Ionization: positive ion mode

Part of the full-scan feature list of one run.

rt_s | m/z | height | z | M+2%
1052 | 556.575 | 1.3e1 | - | -
1052 | 555.460 | 8.1e0 | - | -
1052 | 183.193 | 5.1e0 | - | -
1053 | 578.578 | 2.9e1 | - | -
1053 | 676.679 | 2.7e1 | - | -
1053 | 511.501 | 1.6e1 | - | -
1053 | 484.505 | 8.1e0 | - | -
1053 | 399.308 | 1.5e1 | - | -
1053 | 315.185 | 1.2e1 | - | -
1054 | 538.541 | 2.5e1 | - | -
1054 | 536.513 | 2.3e1 | - | -
1054 | 604.588 | 2.2e1 | - | -
1054 | 520.475 | 1.7e1 | - | -
1054 | 707.528 | 1.0e1 | - | -
1054 | 641.691 | 6.1e0 | - | -
1054 | 514.532 | 1.2e1 | - | -
1054 | 537.529 | 1.0e1 | - | -
1055 | 591.569 | 1.4e1 | - | -
1055 | 616.585 | 2.0e1 | - | -
1056 | 540.538 | 1.9e1 | - | -
1056 | 664.688 | 1.5e1 | - | -
1056 | 563.549 | 1.3e1 | - | -
1056 | 662.663 | 2.4e1 | 1 | -
1056 | 605.906 | 1.8e1 | - | -
1057 | 802.813 | 1.7e1 | - | -
1057 | 809.842 | 1.5e1 | - | -
1057 | 107.970 | 6.1e0 | - | -
1057 | 498.906 | 4.4e1 | - | -
1057 | 650.675 | 2.5e1 | - | -
1057 | 574.546 | 1.8e1 | - | -
1057 | 500.526 | 6.1e0 | - | -
1058 | 634.884 | 3.7e1 | - | -
1058 | 622.629 | 3.3e1 | - | -
1058 | 413.277 | 2.7e1 | - | -
1058 | 217.109 | 1.7e1 | - | -
1058 | 575.432 | 1.5e1 | - | -
1058 | 518.471 | 1.3e1 | - | -
1058 | 173.077 | 1.3e1 | - | -
1058 | 628.603 | 1.7e1 | - | -
1059 | 620.609 | 3.2e1 | - | -
1059 | 215.130 | 1.8e1 | - | -
1059 | 600.552 | 1.2e1 | - | -
1059 | 604.579 | 4.4e1 | - | -
1059 | 469.928 | 4.1e1 | - | -
1059 | 647.644 | 1.3e1 | - | -
1059 | 1042.753 | 1.2e1 | - | -
1059 | 533.493 | 1.0e1 | - | -
1060 | 537.912 | 2.4e1 | - | -
1060 | 619.599 | 1.8e1 | - | -
1060 | 520.497 | 1.7e1 | - | -
1060 | 553.542 | 1.4e1 | - | -
1060 | 541.550 | 1.3e1 | - | -
1060 | 577.565 | 1.2e1 | - | -
1060 | 675.645 | 1.2e1 | - | -
1060 | 964.695 | 7.1e0 | - | -
1061 | 498.913 | 3.7e1 | - | -
1061 | 630.608 | 2.7e1 | - | -
1061 | 534.512 | 1.8e1 | - | -
1061 | 642.587 | 1.7e1 | - | -
1061 | 550.536 | 3.2e1 | - | -
1061 | 610.639 | 3.1e1 | - | -
1061 | 530.843 | 1.9e1 | - | -
1061 | 673.911 | 1.2e1 | - | -
1062 | 197.976 | 1.0e1 | - | -
1062 | 507.471 | 8.4e0 | - | -
1062 | 566.573 | 3.6e1 | - | -
1062 | 568.584 | 2.9e1 | - | -
1062 | 548.525 | 2.2e1 | - | -
1062 | 770.853 | 2.1e1 | - | -
1062 | 480.441 | 6.1e0 | - | -
1063 | 273.169 | 4.2e1 | - | -
1063 | 609.455 | 3.3e1 | - | -
1063 | 660.639 | 2.7e1 | - | -
1063 | 560.515 | 2.1e1 | - | -
1063 | 217.107 | 2.1e1 | - | -
1063 | 678.703 | 2.1e1 | - | -
1063 | 594.600 | 3.7e1 | - | -
1063 | 576.547 | 3.0e1 | - | -
1063 | 582.595 | 2.6e1 | - | -
1063 | 656.625 | 1.4e1 | - | -
1063 | 650.870 | 7.3e0 | - | -
1064 | 145.985 | 2.7e1 | - | -
1064 | 635.618 | 2.1e1 | - | -
1064 | 339.350 | 2.0e1 | - | -
1064 | 603.571 | 1.5e1 | - | -
1064 | 574.530 | 1.5e1 | - | -
1064 | 564.551 | 3.0e1 | - | -
1064 | 588.546 | 2.7e1 | - | -
1064 | 684.645 | 1.1e1 | - | -
1064 | 130.088 | 6.9e0 | - | -
1065 | 538.536 | 2.7e1 | - | -
1065 | 576.560 | 2.1e1 | - | -
1066 | 578.574 | 4.2e1 | - | -
1066 | 632.614 | 3.1e1 | - | -
1066 | 596.610 | 3.1e1 | - | -
1066 | 536.518 | 2.7e1 | - | -
1066 | 512.520 | 1.5e1 | - | -
1066 | 567.456 | 8.1e0 | - | -
1066 | 622.628 | 3.6e1 | - | -
1066 | 608.611 | 3.5e1 | - | -
1066 | 540.553 | 2.5e1 | - | -
1066 | 664.691 | 1.7e1 | - | -
1066 | 149.933 | 1.1e1 | - | -
1067 | 592.587 | 3.8e1 | - | -
1067 | 608.625 | 3.3e1 | - | -
1067 | 545.480 | 1.3e1 | - | -
1067 | 145.989 | 3.9e1 | - | -
1067 | 525.864 | 1.2e1 | - | -
1068 | 620.625 | 4.0e1 | - | -
1068 | 650.665 | 2.8e1 | - | -
1069 | 651.663 | 2.9e1 | - | -
1069 | 640.655 | 2.7e1 | - | -
1069 | 359.824 | 2.7e1 | - | -
1070 | 566.721 | 3.5e1 | - | -
1070 | 108.965 | 2.0e1 | - | -
1070 | 124.958 | 2.5e1 | - | -
1071 | 201.007 | 3.7e1 | - | -
1071 | 158.006 | 2.3e1 | - | -
1071 | 391.798 | 2.2e1 | - | -
1071 | 131.978 | 1.5e1 | - | -
1072 | 458.747 | 1.8e1 | - | -
1072 | 708.566 | 9.1e0 | - | -
1072 | 145.933 | 4.2e1 | - | -
1073 | 239.894 | 4.5e1 | - | -
1073 | 253.911 | 3.9e1 | - | -
1073 | 130.007 | 1.1e1 | - | -
1073 | 253.914 | 2.5e1 | - | -
1073 | 592.621 | 1.2e1 | - | -
1073 | 514.719 | 1.0e1 | - | -
1074 | 412.764 | 1.3e1 | - | -
1074 | 102.014 | 1.0e1 | - | -
1075 | 109.971 | 8.7e0 | - | -
1075 | 564.682 | 7.1e0 | - | -
1075 | 271.903 | 2.9e1 | - | -
1075 | 144.988 | 2.5e1 | - | -
1075 | 125.963 | 1.7e1 | - | -
1076 | 146.978 | 2.8e1 | - | -
1076 | 127.968 | 1.9e1 | - | -
1076 | 334.799 | 1.1e1 | - | -
1076 | 102.508 | 8.2e0 | - | -
1076 | 156.967 | 4.6e1 | - | -
1076 | 117.934 | 2.2e1 | - | -
1076 | 112.517 | 1.5e1 | - | -
1076 | 105.968 | 1.0e1 | - | -
1077 | 406.803 | 2.2e1 | - | -
1077 | 288.895 | 1.6e1 | - | -
1077 | 152.958 | 5.1e0 | - | -
1077 | 508.714 | 9.1e0 | - | -
1078 | 153.004 | 2.6e1 | - | -
1078 | 109.023 | 1.9e1 | - | -
1078 | 136.463 | 1.5e1 | - | -
1078 | 521.723 | 1.1e1 | - | -
1078 | 132.977 | 7.0e0 | - | -
1078 | 145.932 | 2.8e1 | - | -
1078 | 176.977 | 2.0e1 | - | -
1078 | 103.960 | 1.0e1 | - | -
1079 | 512.830 | 4.4e1 | - | -
1079 | 149.960 | 3.7e1 | - | -
1079 | 480.728 | 3.6e1 | - | -
1079 | 183.985 | 3.2e1 | - | -
1079 | 110.520 | 3.9e1 | - | -
1079 | 155.991 | 2.9e1 | - | -
1079 | 597.647 | 2.4e1 | - | -
1079 | 200.424 | 8.1e0 | - | -
1079 | 335.812 | 5.1e0 | - | -
1080 | 112.018 | 3.9e1 | - | -
1080 | 206.433 | 1.5e1 | - | -
1080 | 463.730 | 8.1e0 | - | -
1080 | 488.731 | 5.1e0 | - | -
1080 | 117.939 | 2.1e1 | - | -
1080 | 257.898 | 1.9e1 | - | -
1081 | 260.885 | 3.8e1 | - | -
1081 | 318.798 | 3.3e1 | - | -
1081 | 148.471 | 9.2e0 | - | -
1081 | 100.508 | 1.8e1 | - | -
1081 | 185.919 | 1.6e1 | - | -
1081 | 286.896 | 1.3e1 | - | -
1082 | 275.894 | 4.7e1 | - | -
1082 | 156.973 | 4.3e1 | - | -
1082 | 263.870 | 4.2e1 | - | -
1082 | 115.965 | 3.3e1 | - | -
1082 | 277.862 | 1.1e1 | - | -
1082 | 276.892 | 2.6e1 | - | -
1082 | 581.659 | 8.1e0 | - | -
1082 | 254.856 | 5.3e0 | - | -
1082 | 772.552 | 5.1e0 | - | -
1083 | 112.959 | 4.4e1 | - | -
1083 | 176.978 | 1.3e1 | - | -
1083 | 554.708 | 1.3e1 | - | -
1083 | 410.786 | 1.1e1 | - | -
1083 | 332.797 | 1.0e1 | - | -
1083 | 297.890 | 9.1e0 | - | -
1083 | 186.429 | 5.1e0 | - | -
1083 | 184.991 | 2.3e1 | - | -
1083 | 180.990 | 1.1e1 | - | -
1083 | 362.812 | 8.1e0 | - | -
1084 | 131.970 | 2.0e1 | - | -
1084 | 285.899 | 2.4e1 | - | -
1084 | 153.003 | 1.6e1 | - | -
1085 | 115.971 | 4.3e1 | - | -
1085 | 241.891 | 3.0e1 | - | -
1085 | 244.876 | 2.8e1 | - | -
1085 | 256.901 | 2.8e1 | - | -
1085 | 140.958 | 2.2e1 | - | -
1085 | 105.969 | 5.1e0 | - | -
1086 | 109.026 | 8.1e0 | - | -
1086 | 152.970 | 5.8e0 | - | -
1086 | 480.729 | 3.4e1 | - | -
1086 | 512.834 | 2.9e1 | - | -
1086 | 235.869 | 1.3e1 | - | -
1086 | 289.891 | 1.2e1 | - | -
1087 | 318.793 | 3.1e1 | - | -
1087 | 361.807 | 1.5e1 | - | -
1087 | 160.971 | 9.8e0 | - | -
1087 | 376.803 | 7.1e0 | - | -
1087 | 100.010 | 6.1e0 | - | -
1087 | 156.969 | 2.7e1 | - | -
1088 | 276.903 | 2.9e1 | - | -
1088 | 187.965 | 8.1e0 | - | -
1088 | 276.899 | 2.7e1 | - | -
1088 | 112.963 | 2.1e1 | - | -
1088 | 144.984 | 1.5e1 | - | -
1088 | 137.978 | 1.3e1 | - | -
1089 | 525.709 | 1.4e1 | - | -
1089 | 270.897 | 1.3e1 | - | -
1089 | 478.719 | 8.7e0 | - | -
1089 | 285.890 | 2.0e1 | - | -
1089 | 108.963 | 1.1e1 | - | -
1089 | 101.507 | 1.0e1 | - | -
1090 | 185.990 | 1.0e1 | - | -
1090 | 138.985 | 8.3e0 | - | -
1090 | 263.873 | 3.3e1 | - | -
1090 | 126.968 | 1.8e1 | - | -
1090 | 400.774 | 5.1e0 | - | -
1091 | 145.942 | 4.2e1 | - | -
1091 | 626.646 | 4.6e0 | - | -
1092 | 509.721 | 1.8e1 | - | -
1092 | 103.956 | 6.1e0 | - | -
1092 | 144.990 | 1.3e1 | - | -
1093 | 129.958 | 9.4e0 | - | -
1093 | 102.093 | 7.1e0 | - | -
1093 | 105.960 | 5.1e0 | - | -
1094 | 154.998 | 4.6e1 | - | -
1094 | 163.942 | 1.0e1 | - | -
1094 | 404.815 | 6.1e0 | - | -
1095 | 299.892 | 9.8e0 | - | -
1095 | 454.770 | 7.1e0 | - | -
1095 | 153.006 | 6.1e0 | - | -
1095 | 107.950 | 6.1e0 | - | -
1095 | 554.715 | 6.1e0 | - | -
1096 | 156.966 | 1.6e1 | - | -
1096 | 494.800 | 7.7e0 | - | -
1096 | 406.803 | 1.2e1 | - | -
1096 | 481.740 | 9.1e0 | - | -
1097 | 137.962 | 7.1e0 | - | -
1097 | 264.866 | 5.1e0 | - | -
1097 | 193.927 | 1.3e1 | - | -
1099 | 138.977 | 6.1e0 | - | -
1099 | 149.958 | 1.6e1 | - | -
1100 | 408.799 | 3.0e1 | - | -
1100 | 330.812 | 4.1e0 | - | -
1101 | 112.014 | 9.0e0 | - | -
1102 | 117.935 | 2.6e1 | - | -
1102 | 169.976 | 9.5e0 | - | -
1102 | 406.802 | 6.1e0 | - | -
1102 | 115.967 | 2.7e1 | - | -
1102 | 100.931 | 6.6e0 | - | -
1102 | 185.998 | 6.1e0 | - | -
1102 | 103.956 | 5.1e0 | - | -
1103 | 159.968 | 3.6e1 | - | -
1103 | 245.894 | 4.1e0 | - | -
1104 | 125.971 | 8.1e0 | - | -
1104 | 153.955 | 5.1e0 | - | -
1104 | 105.963 | 4.2e0 | - | -
1104 | 259.898 | 1.6e1 | - | -
1105 | 241.883 | 1.5e1 | - | -
1105 | 363.799 | 1.5e1 | - | -
1105 | 159.972 | 2.9e1 | - | -
1105 | 235.871 | 8.1e0 | - | -
1106 | 263.869 | 2.3e1 | - | -
1106 | 262.865 | 1.6e1 | - | -
1106 | 100.935 | 5.1e0 | - | -
1107 | 287.894 | 1.8e1 | - | -
1107 | 275.889 | 1.2e1 | - | -
1108 | 142.969 | 4.1e1 | - | -
1108 | 217.863 | 5.1e0 | - | -
1108 | 256.897 | 9.8e0 | - | -
1108 | 100.510 | 8.1e0 | - | -
1109 | 241.889 | 1.6e1 | - | -
1109 | 201.019 | 5.1e0 | - | -
1110 | 158.008 | 1.2e1 | - | -
1110 | 131.977 | 1.0e1 | - | -
1111 | 140.997 | 1.0e1 | - | -
1111 | 108.968 | 5.1e0 | - | -
1111 | 171.994 | 5.1e0 | - | -
1112 | 100.940 | 1.3e1 | - | -
1113 | 107.951 | 1.8e1 | - | -
1113 | 131.973 | 7.2e0 | - | -
1113 | 140.960 | 5.4e0 | - | -
1114 | 142.963 | 4.3e1 | - | -
1114 | 145.930 | 2.1e1 | - | -
1114 | 159.972 | 2.5e1 | - | -
1114 | 408.793 | 1.9e1 | - | -
1115 | 258.889 | 3.6e1 | - | -
1115 | 182.980 | 3.3e1 | - | -
1116 | 176.978 | 4.7e0 | - | -
1116 | 140.966 | 1.2e1 | - | -
1116 | 102.096 | 9.1e0 | - | -
1116 | 125.963 | 5.1e0 | - | -
1117 | 287.899 | 1.5e1 | - | -
1117 | 363.794 | 9.1e0 | - | -
1118 | 246.869 | 2.6e1 | - | -
1118 | 187.959 | 4.8e0 | - | -
1118 | 111.972 | 1.2e1 | - | -
1118 | 155.002 | 1.1e1 | - | -
1118 | 193.925 | 6.4e0 | - | -
1119 | 263.877 | 1.7e1 | - | -
1119 | 139.020 | 5.1e0 | - | -
1120 | 143.962 | 4.6e1 | - | -
1121 | 114.968 | 2.0e1 | - | -
1121 | 138.969 | 6.1e0 | - | -
1121 | 125.972 | 5.8e0 | - | -
1121 | 154.969 | 1.5e1 | - | -
1121 | 107.949 | 1.2e1 | - | -
1121 | 253.852 | 4.1e0 | - | -
1122 | 139.964 | 2.7e1 | - | -
1122 | 135.943 | 2.1e1 | - | -
1122 | 176.975 | 5.1e0 | - | -
1124 | 241.893 | 1.7e1 | - | -
1124 | 185.992 | 6.5e0 | - | -
1124 | 103.962 | 5.1e0 | - | -
1124 | 106.994 | 6.1e0 | - | -
1125 | 145.932 | 3.0e1 | - | -
1125 | 287.892 | 9.1e0 | - | -
1125 | 140.956 | 7.1e0 | - | -
1125 | 117.933 | 2.1e1 | - | -
1125 | 115.969 | 8.5e0 | - | -
1126 | 160.986 | 6.1e0 | - | -
1127 | 114.974 | 1.8e1 | - | -
1128 | 146.941 | 1.8e1 | - | -
1128 | 263.877 | 1.6e1 | - | -
1128 | 102.091 | 9.1e0 | - | -
1129 | 142.963 | 2.4e1 | - | -
1129 | 100.935 | 1.1e1 | - | -
1129 | 363.798 | 9.8e0 | - | -
1129 | 111.971 | 8.1e0 | - | -
1129 | 512.813 | 6.1e0 | - | -
1130 | 235.879 | 6.2e0 | - | -
1131 | 142.967 | 2.4e1 | - | -
1132 | 262.861 | 1.6e1 | - | -
1132 | 107.952 | 1.4e1 | - | -
1132 | 186.962 | 3.8e1 | - | -
1132 | 159.974 | 1.5e1 | - | -
1133 | 139.971 | 3.0e1 | - | -
1134 | 258.891 | 2.4e1 | - | -
1135 | 118.946 | 4.4e1 | - | -
1135 | 145.932 | 4.0e1 | - | -
1137 | 135.950 | 2.6e1 | - | -
1137 | 112.957 | 8.1e0 | - | -
1138 | 111.973 | 9.5e0 | - | -
1138 | 143.961 | 4.1e1 | - | -
1138 | 126.962 | 9.1e0 | - | -
1138 | 297.092 | 5.1e0 | - | -
1139 | 131.983 | 5.1e0 | - | -
1139 | 258.888 | 1.6e1 | - | -
1140 | 146.938 | 1.2e1 | - | -
1140 | 111.968 | 6.1e0 | - | -
1140 | 130.966 | 4.0e1 | - | -
1141 | 276.899 | 8.1e0 | - | -
1141 | 139.966 | 2.5e1 | - | -
1142 | 102.087 | 5.1e0 | - | -
1142 | 185.981 | 5.1e0 | - | -
1143 | 163.947 | 2.0e1 | - | -
1143 | 158.002 | 5.5e0 | - | -
1143 | 100.936 | 1.1e1 | - | -
1144 | 145.930 | 3.2e1 | - | -
1145 | 163.940 | 2.1e1 | - | -
1145 | 155.014 | 6.1e0 | - | -
1146 | 106.994 | 5.1e0 | - | -
1146 | 125.965 | 5.1e0 | - | -
1146 | 117.939 | 3.6e1 | - | -
1146 | 143.961 | 3.5e1 | - | -
1146 | 146.939 | 1.7e1 | - | -
1148 | 128.955 | 4.1e1 | - | -
1148 | 100.937 | 1.1e1 | - | -
1148 | 115.955 | 4.9e0 | - | -
1149 | 102.094 | 9.0e0 | - | -
1151 | 146.941 | 2.0e1 | - | -
1151 | 114.969 | 1.1e1 | - | -
1151 | 156.970 | 6.1e0 | - | -
1152 | 102.015 | 5.1e0 | - | -
1153 | 100.934 | 7.1e0 | - | -
1154 | 107.954 | 1.9e1 | - | -
1154 | 163.941 | 1.3e1 | - | -
1155 | 117.936 | 3.0e1 | - | -
1155 | 101.965 | 5.1e0 | - | -
1155 | 158.000 | 5.1e0 | - | -
1156 | 135.947 | 3.5e1 | - | -
1157 | 143.964 | 2.8e1 | - | -
1159 | 118.945 | 3.6e1 | - | -
